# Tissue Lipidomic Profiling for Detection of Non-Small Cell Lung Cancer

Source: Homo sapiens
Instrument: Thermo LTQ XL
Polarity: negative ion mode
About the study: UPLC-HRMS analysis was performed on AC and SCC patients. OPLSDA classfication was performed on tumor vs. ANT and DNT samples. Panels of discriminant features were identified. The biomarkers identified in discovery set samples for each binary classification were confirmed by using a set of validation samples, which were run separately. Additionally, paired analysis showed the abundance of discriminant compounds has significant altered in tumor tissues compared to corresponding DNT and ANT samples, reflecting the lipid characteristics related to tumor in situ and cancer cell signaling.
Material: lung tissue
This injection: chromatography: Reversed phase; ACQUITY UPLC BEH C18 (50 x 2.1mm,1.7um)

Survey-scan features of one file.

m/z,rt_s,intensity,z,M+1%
330.079,29,6.4e6,-,-
215.032,29,5.4e6,1,5
181.965,29,3.9e6,-,-
287.002,29,3.3e6,-,-
168.027,29,2.5e6,-,-
170.943,29,2.2e6,-,-
293.049,29,1.9e6,-,-
210.998,29,1.7e6,-,-
241.960,29,1.6e6,-,-
102.955,29,1.5e6,-,-
183.962,29,1.4e6,-,-
271.004,29,1.3e6,-,-
197.939,29,1.3e6,-,-
204.004,29,1.1e6,-,-
168.951,29,1.1e6,-,-
225.986,29,1.1e6,-,-
108.901,29,1.0e6,-,-
127.036,29,1.0e6,-,-
275.956,29,8.8e5,-,-
170.947,29,8.5e5,-,-
172.940,29,8.2e5,-,-
213.049,29,7.5e5,-,-
139.983,29,7.4e5,-,-
187.108,29,7.1e5,-,-
303.050,29,7.0e5,-,-
238.931,29,6.8e5,-,-
281.037,29,6.7e5,-,-
110.898,29,6.6e5,-,-
226.978,29,6.5e5,-,-
279.039,29,6.5e5,-,-
104.952,29,6.3e5,-,-
131.045,29,6.2e5,-,-
187.041,31,1.4e8,1,6
186.045,31,3.4e7,1,7
224.999,31,2.7e7,-,-
135.030,31,1.1e7,1,6
157.011,31,1.1e7,1,5
146.045,31,1.0e7,1,6
146.982,31,4.9e6,-,-
171.063,31,3.8e6,-,-
131.011,31,3.6e6,-,-
145.061,31,3.6e6,1,9
167.020,31,3.5e6,-,-
128.034,31,3.1e6,-,-
142.997,31,3.0e6,-,-
236.021,31,2.7e6,-,-
269.088,31,2.4e6,1,9
132.029,31,2.4e6,-,-
151.025,31,2.3e6,-,-
129.016,31,2.3e6,-,-
173.008,31,2.2e6,-,-
431.141,31,2.2e6,1,12
191.994,31,2.0e6,-,-
347.060,31,1.9e6,-,-
162.956,31,1.7e6,-,-
148.979,31,1.5e6,-,-
161.045,31,1.3e6,-,-
282.084,31,1.2e6,-,-
118.050,31,1.2e6,-,-
251.995,31,1.1e6,-,-
251.989,31,1.1e6,-,-
236.015,31,1.0e6,-,-
243.062,31,1.0e6,-,-
133.013,31,9.2e5,-,-
230.064,31,9.0e5,-,-
310.115,31,8.9e5,-,-
203.020,31,8.6e5,-,-
130.086,31,8.3e5,-,-
286.978,31,7.9e5,-,-
257.075,31,7.5e5,-,-
292.987,31,7.4e5,-,-
257.934,31,7.4e5,-,-
207.968,31,7.1e5,-,-
258.060,31,6.8e5,-,-
308.961,31,6.6e5,-,-
189.057,31,6.6e5,-,-
306.117,31,6.5e5,-,-
118.929,31,6.5e5,-,-
150.041,31,6.3e5,-,-
243.958,31,6.2e5,-,-
500.214,31,5.9e5,-,-
201.037,33,1.7e7,1,6
240.973,33,3.7e6,-,-
172.985,33,2.6e6,-,-
217.012,33,2.6e6,-,-
179.055,33,2.4e6,1,7
505.186,33,2.3e6,1,23
277.074,33,1.5e6,-,-
263.041,33,1.3e6,-,-
138.018,33,1.1e6,-,-
111.019,33,9.9e5,-,-
196.946,33,9.3e5,-,-
633.129,33,6.8e5,-,-
183.065,33,6.8e5,-,-
593.194,33,6.2e5,-,-
481.225,33,6.1e5,-,-
128.958,35,1.8e6,-,-
164.071,35,6.0e5,-,-
471.062,37,3.8e6,1,23
539.050,37,2.9e6,1,27
